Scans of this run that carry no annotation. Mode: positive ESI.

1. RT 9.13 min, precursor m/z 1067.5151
364.0710|15 / 406.0792|14 / 412.1558|47 / 413.1590|14 / 421.1413|12 / 424.1264|13 / 438.1429|25 / 440.1893|17 /
448.1265|12 / 451.1146|36 / 452.1178|23 / 453.1820|11 / 465.1308|74 / 483.2066|22 / 484.2137|21 / 515.1833|11 /
516.1911|22 / 595.2450|37 / 596.2481|46 / 597.2510|12 / 609.2601|93 / 610.2635|18 / 624.2768|12 / 637.2914|24 /
662.2985|17 / 666.2935|35 / 667.2971|52 / 668.3011|17 / 677.3218|17 / 680.3091|100 / 681.3118|21 / 730.3618|30 /
731.3688|27 / 748.3705|41 / 852.3971|15 / 870.4067|32

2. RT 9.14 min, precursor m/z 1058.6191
104.1067|4 / 107.0488|3 / 147.1167|5 / 175.1477|3 / 184.0730|6 / 187.1478|3 / 336.0751|3 / 341.0902|3 /
364.0716|6 / 392.1375|3 / 406.0789|3 / 412.1557|21 / 413.1609|3 / 421.1404|7 / 438.1431|16 / 440.1876|8 /
442.2031|5 / 447.1176|4 / 448.1266|6 / 453.1814|5 / 462.1394|3 / 463.1465|4 / 465.1306|62 / 466.1335|6 /
483.2042|6 / 485.2235|5 / 512.2086|4 / 591.2499|3 / 607.2503|3 / 609.2596|90 / 610.2631|15 / 637.2914|25 /
638.2941|5 / 662.3008|6 / 680.3087|100 / 681.3110|18

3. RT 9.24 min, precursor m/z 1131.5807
236.0884|9 / 410.1399|12 / 412.1559|57 / 412.2805|9 / 413.1596|8 / 428.1505|7 / 430.1667|19 / 440.1877|11 /
453.1825|10 / 465.1306|24 / 483.2059|11 / 484.2132|68 / 485.2189|12 / 501.2163|22 / 502.2238|44 / 525.2401|29 /
607.2438|11 / 609.2614|17 / 637.2911|6 / 679.3013|7 / 680.3078|10 / 697.3114|21 / 703.2992|7 / 769.3834|21 /
797.4169|7 / 823.4336|9 / 841.4409|46 / 842.4448|13 / 869.4726|16 / 894.4811|8 / 912.4916|100 / 913.4944|30 /
933.7142|6 / 934.4738|10 / 935.4779|6 / 1131.5798|88

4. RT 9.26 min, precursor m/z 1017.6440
147.1165|5 / 175.1476|3 / 187.1478|4 / 189.1272|4 / 261.2205|3 / 288.0520|3 / 336.0757|5 / 341.0908|4 /
364.0703|8 / 392.1378|3 / 406.0811|4 / 412.1556|28 / 413.1601|3 / 421.1407|9 / 438.1430|17 / 440.1878|9 /
442.2029|8 / 447.1168|6 / 448.1269|7 / 453.1837|5 / 462.1468|3 / 463.1497|5 / 465.1306|77 / 466.1334|8 /
483.2053|7 / 485.2218|6 / 512.2082|6 / 607.2512|3 / 608.2622|3 / 609.2596|100 / 610.2633|16 / 637.2910|29 /
638.2945|5 / 662.2996|7 / 680.3087|96 / 681.3113|17

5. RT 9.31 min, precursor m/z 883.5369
305.9794|7 / 398.1395|6 / 400.2049|11 / 402.2205|7 / 410.1391|5 / 412.1568|12 / 413.1617|6 / 418.2159|13 /
419.1734|6 / 433.1921|6 / 454.2519|20 / 470.1962|5 / 472.2626|83 / 473.2662|14 / 483.2055|4 / 484.2131|9 /
485.2183|7 / 502.2246|5 / 522.2313|4 / 525.2401|4 / 526.3098|7 / 579.2993|23 / 580.3043|5 / 593.3140|10 /
607.3322|6 / 649.3427|6 / 651.3613|4 / 709.3068|6 / 739.4227|20 / 740.4283|7 / 811.4814|50 / 812.4926|18 /
813.3965|9 / 841.4428|4 / 865.5328|5 / 883.5403|100

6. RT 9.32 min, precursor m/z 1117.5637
163.0237|9 / 236.0887|10 / 398.1402|13 / 410.1396|11 / 412.1559|51 / 412.2815|9 / 430.1668|17 / 440.1874|12 /
451.1153|14 / 453.1838|10 / 465.1298|18 / 470.1978|14 / 483.2058|11 / 484.2130|61 / 485.2178|12 / 488.2081|10 /
501.2169|19 / 502.2237|42 / 525.2399|28 / 595.2427|13 / 609.2794|10 / 683.2958|9 / 697.3111|13 / 755.3682|10 /
769.3836|15 / 827.4265|20 / 841.4403|32 / 869.4726|10 / 898.4762|37 / 899.4752|10 / 912.4911|65 / 913.4930|17 /
919.7291|9 / 920.4583|12 / 934.4742|10 / 1117.5641|100

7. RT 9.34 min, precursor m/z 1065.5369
147.1164|4 / 175.1479|6 / 184.0729|17 / 187.1480|4 / 350.0549|6 / 398.1418|9 / 407.1248|9 / 412.1559|23 /
424.1282|19 / 428.1887|5 / 433.1005|5 / 434.1132|6 / 440.1891|9 / 449.1367|6 / 451.1150|65 / 452.1176|7 /
453.1858|6 / 465.1310|8 / 471.2098|4 / 483.2057|9 / 484.2120|4 / 591.2100|4 / 593.2322|5 / 595.2449|93 /
596.2484|15 / 609.2596|8 / 623.2756|26 / 624.2811|5 / 648.2831|11 / 649.2878|5 / 666.2943|100 / 667.2986|21 /
680.3065|7 / 708.3025|5 / 868.4370|5 / 882.4493|7

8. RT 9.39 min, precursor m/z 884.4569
384.1248|13 / 398.1417|19 / 400.2047|15 / 402.2201|7 / 412.1567|22 / 413.1613|9 / 416.1494|8 / 418.2155|18 /
451.1139|7 / 454.2521|23 / 456.1772|13 / 470.1970|20 / 472.2627|100 / 473.1856|9 / 473.2659|30 / 474.1916|12 /
484.2128|19 / 485.2196|9 / 487.2017|9 / 488.2068|14 / 502.2233|11 / 511.2242|10 / 522.2289|7 / 525.2412|10 /
526.3110|8 / 579.2994|27 / 580.3023|11 / 593.3152|10 / 669.2792|8 / 739.4232|24 / 740.4279|14 / 811.4816|55 /
812.4900|34 / 813.3969|27 / 814.4059|11 / 841.4404|13

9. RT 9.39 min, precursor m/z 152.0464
69.9931|1 / 78.9985|4 / 79.9963|1 / 88.0040|36 / 89.0017|10 / 97.0093|13 / 98.0070|3 / 100.0139|6 /
110.0598|2 / 111.0199|100 / 112.0175|27 / 115.9637|8 / 116.9720|1 / 117.9592|2 / 133.9743|5 / 135.9697|1 /
138.9797|5 / 139.9877|1 / 140.9751|1

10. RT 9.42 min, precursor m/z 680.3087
147.1163|8 / 152.1068|4 / 175.1476|6 / 187.1476|5 / 189.1268|7 / 270.0416|10 / 288.0519|9 / 336.0755|10 /
341.0908|7 / 364.0705|15 / 391.0544|7 / 392.0628|4 / 392.1373|5 / 394.1461|4 / 406.0800|5 / 412.1555|39 /
413.1591|5 / 421.1403|15 / 438.1430|26 / 440.1875|14 / 442.2026|11 / 447.1181|14 / 448.1260|10 / 453.1826|5 /
463.1500|7 / 465.1305|100 / 466.1334|13 / 483.2055|10 / 485.2221|9 / 512.2082|7 / 609.2595|99 / 610.2630|20 /
637.2910|29 / 638.2944|7 / 662.2975|7 / 680.3087|45

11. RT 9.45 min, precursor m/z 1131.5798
163.0235|7 / 236.0887|11 / 410.1408|12 / 412.1559|57 / 412.2806|9 / 413.1602|7 / 430.1665|20 / 440.1876|13 /
453.1833|9 / 465.1308|22 / 483.2061|15 / 484.2133|69 / 485.2198|10 / 501.2166|24 / 502.2237|48 / 525.2400|31 /
607.2446|12 / 609.2593|18 / 637.2928|8 / 679.3007|7 / 680.3085|10 / 697.3118|23 / 703.2985|8 / 769.3839|26 /
797.4170|7 / 823.4313|10 / 841.4407|51 / 842.4427|11 / 869.4719|20 / 894.4798|9 / 912.4913|100 / 913.4938|21 /
933.7112|9 / 934.4748|14 / 935.4772|8 / 1131.5804|98

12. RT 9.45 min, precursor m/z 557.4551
55.0545|5 / 67.0542|23 / 69.0699|10 / 79.0542|4 / 81.0697|32 / 83.0854|8 / 87.0439|11 / 93.0697|10 /
95.0854|32 / 97.1011|7 / 105.0697|8 / 107.0854|9 / 109.1011|22 / 119.0854|13 / 121.1009|11 / 123.1167|11 /
131.0852|6 / 133.1010|10 / 135.1166|9 / 137.1322|6 / 145.1010|6 / 147.1165|10 / 149.1322|7 / 159.1163|7 /
161.1321|9 / 173.1323|5 / 175.1478|6 / 187.1478|5 / 189.1635|5 / 277.2153|5 / 279.2314|11 / 317.2464|4 /
487.3769|4 / 521.4343|6 / 539.4455|7 / 557.4518|100

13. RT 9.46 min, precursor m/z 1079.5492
147.1165|4 / 175.1478|4 / 184.0730|6 / 336.0753|6 / 364.0709|9 / 406.0797|4 / 412.1559|31 / 413.1612|4 /
421.1407|10 / 438.1429|19 / 440.1879|11 / 442.2029|8 / 447.1182|6 / 448.1268|8 / 453.1854|7 / 463.1475|5 /
465.1307|77 / 466.1339|10 / 483.2052|9 / 484.2133|7 / 485.2229|6 / 512.2079|5 / 606.2375|4 / 607.2508|5 /
609.2596|96 / 610.2628|17 / 637.2918|27 / 638.2951|6 / 662.2991|9 / 663.3051|4 / 680.3088|100 / 681.3123|21 /
708.3037|7 / 820.4062|4 / 864.4375|4 / 882.4481|9

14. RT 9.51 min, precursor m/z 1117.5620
163.0238|7 / 236.0890|11 / 398.1410|13 / 410.1404|10 / 412.1561|49 / 413.1600|9 / 430.1672|16 / 440.1870|9 /
451.1142|11 / 465.1304|16 / 470.1985|14 / 483.2058|10 / 484.2134|51 / 485.2190|12 / 488.2089|9 / 501.2175|19 /
502.2239|32 / 525.2402|23 / 595.2439|13 / 609.2701|8 / 683.2958|7 / 697.3116|11 / 755.3690|10 / 769.3820|11 /
827.4265|21 / 841.4410|29 / 842.4448|8 / 869.4716|10 / 898.4761|40 / 899.4787|13 / 912.4921|63 / 913.4946|21 /
919.7344|9 / 920.4614|10 / 934.4727|19 / 1117.5638|100

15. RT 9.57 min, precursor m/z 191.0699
150.0544|1 / 151.0388|1 / 174.0545|14 / 191.0698|100

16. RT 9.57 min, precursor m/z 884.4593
384.1247|23 / 398.1416|36 / 400.2042|14 / 402.1347|12 / 412.1580|29 / 413.1604|13 / 416.1522|16 / 418.2161|20 /
454.2522|24 / 456.1778|20 / 469.1898|13 / 470.1978|41 / 471.2049|11 / 472.2627|100 / 473.1869|15 / 473.2674|29 /
474.1935|16 / 484.2132|30 / 485.2196|13 / 487.2013|27 / 488.2076|29 / 497.2064|11 / 502.2242|13 / 511.2250|19 /
525.2396|14 / 579.3010|26 / 669.2799|16 / 739.4254|20 / 740.4266|15 / 741.3407|14 / 811.4827|47 / 812.4890|35 /
813.4037|54 / 814.4049|17 / 841.4403|21 / 866.4309|12

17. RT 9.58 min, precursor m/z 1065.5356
175.1473|6 / 184.0729|12 / 364.0704|5 / 398.1398|20 / 407.1259|8 / 412.1563|20 / 424.1274|18 / 426.1743|6 /
434.1117|10 / 438.1412|8 / 448.1266|7 / 449.1346|5 / 451.1148|69 / 452.1177|7 / 465.1307|20 / 469.1902|9 /
470.1966|7 / 483.2076|10 / 484.2137|7 / 593.2358|6 / 595.2446|100 / 596.2484|19 / 609.2588|19 / 610.2593|5 /
623.2766|25 / 637.2875|7 / 648.2825|14 / 649.2891|6 / 666.2940|98 / 667.3062|21 / 680.3088|22 / 681.3118|7 /
694.2863|6 / 806.3875|7 / 850.4166|7 / 868.4323|13

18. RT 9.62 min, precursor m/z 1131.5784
163.0237|7 / 236.0887|11 / 410.1396|13 / 412.1559|65 / 413.1596|7 / 428.1505|7 / 430.1661|21 / 440.1873|12 /
453.1817|9 / 465.1306|24 / 483.2055|13 / 484.2131|69 / 485.2194|11 / 501.2166|24 / 502.2236|44 / 525.2399|30 /
596.2535|6 / 607.2438|11 / 609.2619|15 / 679.3012|8 / 680.3088|9 / 697.3112|20 / 703.2977|8 / 769.3825|20 /
797.4154|7 / 823.4301|9 / 841.4403|51 / 842.4446|11 / 869.4733|17 / 894.4800|9 / 912.4916|100 / 913.4943|25 /
933.7092|7 / 934.4737|21 / 935.4771|8 / 1131.5796|90

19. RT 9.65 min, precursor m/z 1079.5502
175.1479|6 / 184.0730|5 / 336.0752|6 / 364.0706|10 / 406.0792|4 / 410.1426|4 / 412.1559|33 / 413.1611|5 /
421.1409|10 / 438.1427|20 / 440.1884|11 / 442.2030|8 / 447.1176|6 / 448.1273|9 / 453.1855|8 / 463.1464|6 /
465.1307|83 / 466.1349|10 / 483.2050|10 / 484.2127|7 / 485.2226|6 / 512.2087|5 / 606.2358|4 / 607.2487|5 /
609.2596|93 / 610.2629|17 / 637.2919|26 / 638.2963|6 / 662.2994|12 / 663.3043|5 / 680.3088|100 / 681.3124|24 /
708.3029|8 / 820.4084|5 / 864.4361|6 / 882.4485|10

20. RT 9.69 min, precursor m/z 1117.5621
236.0889|12 / 398.1405|16 / 410.1403|11 / 412.1561|54 / 413.1607|8 / 430.1674|16 / 440.1876|12 / 451.1140|14 /
453.1835|8 / 465.1306|18 / 470.1976|18 / 483.2069|9 / 484.2133|57 / 485.2182|10 / 488.2085|11 / 501.2173|18 /
502.2240|37 / 511.2257|8 / 525.2401|23 / 595.2435|12 / 609.2646|10 / 683.2968|9 / 697.3110|13 / 755.3676|13 /
769.3839|12 / 827.4270|24 / 841.4399|28 / 842.4447|8 / 855.4581|9 / 869.4734|10 / 898.4754|46 / 899.4791|12 /
912.4914|55 / 913.4933|16 / 934.4725|9 / 1117.5642|100

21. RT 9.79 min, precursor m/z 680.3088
147.1164|8 / 152.1067|4 / 175.1477|5 / 187.1475|5 / 189.1268|6 / 270.0416|9 / 288.0521|9 / 336.0758|9 /
341.0908|5 / 364.0709|14 / 391.0571|7 / 392.1385|5 / 394.1458|4 / 406.0808|5 / 412.1557|38 / 413.1596|5 /
421.1406|14 / 438.1431|25 / 440.1881|13 / 442.2026|10 / 447.1180|13 / 448.1271|10 / 453.1830|5 / 462.1434|4 /
463.1505|7 / 465.1306|100 / 466.1332|12 / 483.2054|11 / 485.2219|9 / 512.2083|6 / 609.2596|99 / 610.2630|20 /
637.2914|29 / 638.2937|7 / 662.2993|6 / 680.3090|50

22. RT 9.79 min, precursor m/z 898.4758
270.0418|16 / 394.1055|15 / 396.1241|28 / 398.1402|98 / 399.1452|16 / 410.1414|21 / 412.1573|94 / 412.2811|14 /
413.1620|15 / 416.1510|42 / 430.1690|38 / 440.1898|17 / 451.1153|21 / 465.1299|18 / 469.1892|19 / 470.1974|100 /
471.2056|18 / 483.2072|20 / 484.2134|95 / 485.2192|20 / 487.2009|52 / 488.2078|76 / 501.2170|50 / 502.2237|65 /
511.2246|29 / 525.2396|32 / 593.2277|19 / 595.2839|19 / 683.2957|30 / 755.3680|28 / 809.4157|17 / 827.4269|100 /
828.4296|31 / 855.4570|36 / 880.4642|19 / 898.4753|91

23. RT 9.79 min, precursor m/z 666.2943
60.0445|4 / 95.0853|4 / 147.1165|7 / 175.1477|6 / 187.1478|6 / 189.1270|6 / 256.0261|6 / 274.0366|6 /
322.0600|8 / 350.0547|9 / 377.0412|6 / 378.0492|4 / 378.1218|5 / 392.0644|5 / 398.1402|12 / 407.1255|13 /
412.1560|26 / 413.1591|4 / 424.1278|22 / 428.1876|7 / 433.1021|9 / 434.1112|8 / 440.1880|8 / 449.1343|6 /
451.1149|100 / 452.1181|13 / 453.1831|6 / 471.2075|5 / 483.2063|6 / 498.1935|4 / 595.2448|87 / 596.2477|21 /
623.2759|23 / 624.2797|6 / 648.2834|5 / 666.2942|40

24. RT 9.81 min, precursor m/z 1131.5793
163.0235|6 / 236.0885|9 / 410.1394|12 / 412.1555|62 / 412.2799|9 / 413.1613|7 / 428.1503|7 / 430.1664|19 /
440.1878|11 / 453.1826|11 / 465.1306|26 / 483.2061|12 / 484.2128|67 / 485.2183|12 / 501.2167|22 / 502.2234|46 /
525.2395|32 / 596.2509|6 / 607.2429|10 / 609.2596|15 / 679.3009|7 / 680.3076|8 / 697.3111|23 / 703.2961|7 /
769.3826|22 / 797.4160|7 / 823.4308|11 / 841.4402|51 / 842.4431|9 / 869.4725|17 / 894.4800|7 / 912.4909|100 /
913.4947|19 / 933.7103|7 / 934.4745|12 / 1131.5789|90

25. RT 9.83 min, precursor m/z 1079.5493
175.1477|6 / 336.0750|7 / 364.0706|13 / 391.0533|5 / 392.1378|5 / 406.0791|5 / 410.1414|5 / 412.1556|39 /
413.1601|6 / 421.1404|13 / 438.1426|23 / 440.1880|13 / 442.2032|8 / 447.1183|7 / 448.1273|11 / 453.1858|9 /
463.1483|6 / 465.1306|97 / 466.1335|11 / 483.2058|12 / 484.2127|9 / 485.2208|7 / 512.2085|5 / 607.2476|7 /
609.2596|100 / 610.2626|20 / 637.2916|29 / 638.2949|6 / 662.2994|13 / 663.3043|8 / 680.3087|96 / 681.3127|27 /
708.3032|8 / 820.4062|5 / 864.4371|6 / 882.4473|10

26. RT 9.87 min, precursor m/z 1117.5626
236.0887|9 / 398.1401|21 / 410.1403|10 / 412.1561|54 / 413.1606|7 / 430.1675|17 / 440.1877|11 / 451.1141|16 /
453.1843|9 / 465.1306|17 / 470.1977|21 / 483.2075|9 / 484.2130|58 / 485.2194|11 / 488.2079|15 / 501.2169|20 /
502.2235|39 / 511.2247|11 / 525.2397|27 / 595.2435|11 / 596.2508|11 / 683.2957|13 / 697.3116|11 / 755.3677|15 /
769.3833|11 / 827.4261|32 / 828.4304|8 / 841.4400|27 / 842.4433|8 / 855.4577|11 / 869.4716|10 / 898.4750|62 /
899.4775|17 / 912.4910|58 / 913.4938|16 / 1117.5632|100

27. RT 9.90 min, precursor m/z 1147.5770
236.0889|6 / 380.2181|6 / 410.1398|6 / 412.1556|32 / 412.2803|5 / 413.1598|5 / 430.1668|11 / 440.1869|5 /
453.1816|6 / 465.1310|8 / 483.2045|6 / 484.2129|37 / 485.2201|6 / 501.2170|15 / 502.2233|27 / 525.2401|16 /
607.2452|7 / 609.2978|5 / 646.2303|5 / 679.3024|5 / 697.3118|14 / 769.3823|13 / 797.4149|5 / 823.4349|6 /
841.4407|33 / 842.4443|10 / 869.4730|11 / 894.4796|7 / 912.4911|100 / 913.4940|33 / 934.4754|4 / 952.4828|23 /
953.4869|7 / 1129.5629|14 / 1130.5631|6 / 1147.5677|10

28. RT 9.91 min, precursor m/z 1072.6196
81.0696|3 / 147.1168|3 / 175.1482|3 / 198.1122|20 / 288.0522|3 / 336.0759|5 / 341.0917|4 / 364.0728|8 /
391.0553|3 / 406.0816|3 / 412.1558|23 / 421.1409|7 / 438.1424|14 / 440.1879|9 / 442.2020|7 / 447.1192|4 /
448.1273|6 / 453.1830|6 / 462.1496|3 / 463.1493|5 / 465.1303|66 / 466.1329|6 / 483.2054|6 / 485.2200|6 /
512.2053|5 / 577.5163|3 / 607.2523|3 / 609.2592|91 / 610.2625|15 / 619.5239|3 / 637.2909|29 / 638.2950|5 /
647.2764|3 / 662.3004|9 / 680.3085|100 / 681.3114|18

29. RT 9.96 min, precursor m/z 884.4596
384.1244|21 / 398.1409|44 / 399.1484|12 / 400.2036|13 / 412.1571|42 / 413.1595|24 / 416.1528|14 / 418.2145|19 /
440.1903|12 / 453.1860|11 / 454.2516|26 / 456.1742|20 / 470.1989|40 / 471.2037|12 / 472.2629|100 / 473.1876|12 /
473.2677|30 / 474.1951|14 / 483.2063|15 / 484.2138|35 / 485.2179|20 / 487.2009|20 / 488.2086|35 / 502.2234|21 /
511.2253|24 / 525.2396|20 / 579.3021|23 / 580.3079|12 / 739.4262|24 / 740.4285|15 / 741.3422|17 / 811.4828|57 /
812.4878|42 / 813.4002|47 / 814.4033|14 / 841.4408|21

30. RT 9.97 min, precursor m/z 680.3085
147.1164|7 / 175.1478|5 / 187.1478|5 / 189.1269|6 / 270.0417|11 / 288.0521|10 / 336.0759|10 / 341.0912|6 /
364.0706|15 / 391.0536|7 / 392.1389|4 / 394.1444|4 / 406.0795|5 / 412.1557|40 / 413.1602|5 / 421.1407|14 /
438.1432|24 / 440.1880|13 / 442.2029|11 / 447.1174|12 / 448.1266|11 / 453.1825|6 / 463.1507|5 / 465.1306|100 /
466.1339|14 / 476.1587|4 / 483.2060|10 / 484.2110|4 / 485.2216|8 / 512.2076|7 / 609.2597|95 / 610.2628|21 /
637.2911|28 / 638.2951|7 / 662.3004|6 / 680.3088|48

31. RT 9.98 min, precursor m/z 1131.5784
236.0889|10 / 408.1240|7 / 410.1399|16 / 412.1559|78 / 412.2803|12 / 413.1591|9 / 428.1508|9 / 430.1661|23 /
440.1877|13 / 453.1827|11 / 465.1305|31 / 466.2024|7 / 483.2069|12 / 484.2130|82 / 485.2193|12 / 501.2162|22 /
502.2236|50 / 525.2398|35 / 607.2438|13 / 609.2608|17 / 637.2905|8 / 679.3013|8 / 680.3085|9 / 697.3110|19 /
703.2968|7 / 769.3835|23 / 797.4136|7 / 823.4312|9 / 841.4405|51 / 842.4432|11 / 869.4727|17 / 894.4802|9 /
912.4913|100 / 913.4938|24 / 934.4735|9 / 1131.5790|88

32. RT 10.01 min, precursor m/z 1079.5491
147.1164|4 / 175.1478|5 / 336.0754|5 / 341.0912|4 / 364.0707|9 / 406.0797|5 / 412.1557|34 / 413.1608|5 /
421.1409|11 / 438.1425|21 / 440.1883|11 / 442.2027|8 / 447.1172|5 / 448.1267|6 / 453.1856|8 / 463.1484|6 /
465.1307|80 / 466.1342|10 / 483.2056|11 / 484.2128|9 / 485.2217|7 / 512.2068|4 / 525.2383|4 / 607.2502|6 /
609.2596|100 / 610.2627|18 / 637.2918|29 / 638.2953|7 / 662.2986|10 / 680.3088|99 / 681.3124|22 / 708.3035|7 /
820.4058|4 / 838.4192|4 / 864.4426|6 / 882.4523|10

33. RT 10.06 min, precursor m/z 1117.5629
236.0887|10 / 410.1398|15 / 412.1559|77 / 412.2806|12 / 413.1602|11 / 430.1673|26 / 440.1882|13 / 451.1147|15 /
453.1831|11 / 465.1311|20 / 470.1972|8 / 483.2068|12 / 484.2131|84 / 485.2185|16 / 501.2167|26 / 502.2235|60 /
503.2276|9 / 525.2401|39 / 595.2437|15 / 596.2515|10 / 607.2430|12 / 609.2997|9 / 623.2761|9 / 697.3115|26 /
769.3839|24 / 797.4169|9 / 823.4329|12 / 827.4274|11 / 841.4403|55 / 842.4446|16 / 869.4721|20 / 894.4789|9 /
898.4746|19 / 912.4914|100 / 913.4943|33 / 1117.5624|91

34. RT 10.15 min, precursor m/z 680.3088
100.1119|5 / 147.1165|7 / 152.1067|5 / 175.1478|6 / 187.1478|6 / 189.1272|7 / 270.0418|11 / 288.0522|10 /
336.0757|10 / 341.0916|6 / 364.0710|12 / 391.0574|8 / 392.1382|4 / 406.0799|5 / 412.1559|38 / 413.1595|6 /
421.1409|14 / 438.1434|22 / 440.1880|12 / 442.2031|10 / 447.1178|11 / 448.1266|10 / 453.1833|6 / 462.1453|4 /
463.1501|6 / 465.1308|100 / 466.1339|13 / 483.2058|9 / 485.2221|9 / 512.2075|6 / 609.2602|93 / 610.2632|19 /
637.2916|26 / 638.2951|6 / 662.2990|6 / 680.3092|48

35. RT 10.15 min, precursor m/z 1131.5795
236.0888|7 / 408.1242|5 / 410.1399|12 / 412.1559|58 / 412.2807|10 / 413.1603|7 / 428.1506|6 / 430.1664|18 /
440.1874|11 / 442.2032|5 / 453.1825|9 / 465.1305|23 / 483.2066|10 / 484.2132|65 / 485.2191|10 / 501.2167|21 /
502.2238|41 / 525.2399|30 / 596.2533|5 / 607.2441|10 / 609.2612|13 / 637.2912|5 / 679.3013|7 / 680.3087|8 /
697.3115|19 / 769.3841|20 / 797.4157|7 / 823.4315|10 / 841.4408|47 / 842.4437|11 / 869.4731|16 / 894.4804|8 /
912.4916|100 / 913.4947|20 / 934.4738|7 / 1131.5798|81

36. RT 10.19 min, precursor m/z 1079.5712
336.0735|4 / 364.0719|6 / 406.0776|4 / 412.1556|26 / 413.1629|4 / 421.1409|8 / 424.1254|6 / 438.1421|17 /
440.1873|8 / 442.2039|7 / 447.1164|4 / 448.1279|7 / 451.1153|6 / 453.1865|7 / 463.1427|4 / 465.1307|58 /
466.1349|7 / 483.2056|10 / 484.2112|8 / 485.2258|5 / 582.2384|4 / 593.2310|4 / 607.2474|5 / 609.2597|71 /
610.2628|12 / 637.2921|18 / 638.2971|6 / 662.2996|11 / 666.2955|4 / 680.3089|100 / 681.3129|21 / 708.3062|4 /
811.4219|4 / 864.4644|13 / 882.4703|15 / 883.4608|4

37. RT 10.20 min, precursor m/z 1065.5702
364.0707|21 / 398.1402|20 / 410.1135|16 / 412.1557|61 / 420.0954|16 / 424.1252|45 / 438.1420|56 / 439.1511|15 /
440.1875|16 / 448.1264|30 / 451.1155|86 / 453.1867|24 / 465.1297|79 / 466.1359|16 / 467.2083|18 / 483.2055|29 /
484.2148|28 / 499.2025|16 / 593.2333|19 / 595.2438|100 / 596.2498|38 / 607.2410|23 / 609.2574|89 / 610.2653|16 /
623.2753|30 / 637.2875|21 / 648.2861|22 / 650.3079|17 / 652.3125|16 / 662.2955|15 / 666.2960|90 / 680.3070|71 /
850.4540|21 / 864.4716|25 / 868.4633|36 / 882.4796|29

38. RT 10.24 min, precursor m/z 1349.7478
163.0235|5 / 222.0728|3 / 236.0886|7 / 366.2024|3 / 380.2189|5 / 398.1402|6 / 412.1562|11 / 430.1676|3 /
434.2650|3 / 440.1898|3 / 465.1299|3 / 469.1880|2 / 470.1976|8 / 483.2068|7 / 484.2132|21 / 488.2086|5 /
501.2176|4 / 502.2237|12 / 511.2262|3 / 525.2413|8 / 683.2983|5 / 697.3137|3 / 755.3689|6 / 809.4168|3 /
827.4259|11 / 841.4417|4 / 855.4534|5 / 869.4711|3 / 898.4744|8 / 912.4901|3 / 920.4573|14 / 921.4656|13 /
922.4633|3 / 934.4756|7 / 935.4806|8 / 1349.7496|100

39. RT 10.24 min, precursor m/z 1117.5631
236.0889|5 / 410.1397|9 / 412.1559|42 / 412.2805|7 / 413.1595|6 / 430.1668|16 / 440.1872|7 / 453.1834|7 /
465.1304|9 / 483.2057|9 / 484.2132|47 / 485.2194|9 / 501.2164|22 / 502.2234|36 / 503.2289|5 / 525.2396|26 /
526.2434|5 / 595.2440|7 / 596.2519|7 / 607.2444|8 / 609.2963|6 / 679.3011|6 / 697.3115|18 / 769.3842|18 /
770.3859|5 / 797.4156|6 / 823.4326|8 / 827.4326|5 / 841.4406|46 / 842.4433|15 / 869.4733|14 / 894.4785|8 /
898.4761|10 / 912.4915|100 / 913.4946|34 / 1117.5627|60

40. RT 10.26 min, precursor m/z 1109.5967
198.1120|8 / 364.0711|9 / 410.1404|11 / 412.1558|62 / 413.1607|7 / 421.1408|12 / 430.1664|27 / 438.1418|20 /
440.1883|16 / 442.2032|10 / 447.1160|7 / 448.1258|7 / 453.1829|12 / 463.1464|7 / 465.1306|85 / 466.1331|10 /
483.2053|25 / 484.2129|32 / 485.2207|10 / 501.2162|54 / 502.2228|19 / 525.2399|13 / 596.2524|7 / 607.2457|9 /
609.2589|100 / 610.2623|15 / 637.2907|33 / 662.2993|11 / 680.3085|85 / 681.3111|11 / 823.4313|11 / 841.4400|18 /
894.4805|41 / 895.4832|9 / 912.4911|48 / 913.4940|10

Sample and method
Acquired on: Q Exactive
Run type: pooled QC
Method: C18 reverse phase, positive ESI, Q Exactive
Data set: Chemical and Genetic Fungal Diversity
Accession: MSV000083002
